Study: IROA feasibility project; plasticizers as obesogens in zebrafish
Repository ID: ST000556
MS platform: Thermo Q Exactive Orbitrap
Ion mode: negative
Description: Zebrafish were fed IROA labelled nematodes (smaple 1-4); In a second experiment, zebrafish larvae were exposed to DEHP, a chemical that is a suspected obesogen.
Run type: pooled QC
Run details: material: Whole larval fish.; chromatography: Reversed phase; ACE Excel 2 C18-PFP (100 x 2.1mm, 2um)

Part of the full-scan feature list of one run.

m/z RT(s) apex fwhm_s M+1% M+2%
309.170 743 5.4e4 5 - -
92.025 743 3.2e4 14 - -
287.223 745 1.5e4 2 - -
310.175 745 1.1e4 5 - -
277.180 746 2.4e4 2 21 -
258.916 747 1.5e4 162 - -
87.008 749 1.6e4 14 - -
92.025 750 2.7e4 3 - -
91.029 750 1.2e4 9 - -
90.999 750 1.6e4 11 - -
271.191 750 2.4e4 2 23 -
89.024 750 1.7e4 95 - -
333.134 751 2.5e4 2 17 -
377.159 751 1.4e4 2 17 -
297.152 751 2.4e4 9 20 -
82.971 751 1.1e4 17 - -
315.254 752 1.6e4 3 15 -
420.249 753 2.8e4 2 26 -
324.106 757 2.1e4 3 22 -
94.980 757 1.3e4 144 - -
307.115 757 5.2e4 3 19 -
195.139 757 1.9e4 2 - -
301.097 760 1.5e4 3 - -
578.867 760 1.0e4 31 - -
171.139 760 3.1e4 4 8 -
112.989 760 2.9e4 5 - -
379.175 761 1.5e4 2 15 -
297.152 762 2.6e4 4 22 -
91.030 762 1.1e4 11 - -
315.254 763 6.6e4 3 18 -
92.025 764 2.8e4 6 - -
92.025 765 2.6e4 2 - -
90.998 765 1.8e4 11 - -
84.990 766 1.2e4 52 - -
429.151 766 4.6e4 2 20 -
378.155 766 2.4e4 2 - -
423.132 766 1.1e4 2 - -
351.133 766 3.4e4 2 - -
329.153 766 2.6e4 2 28 38
93.008 766 2.6e4 21 - -
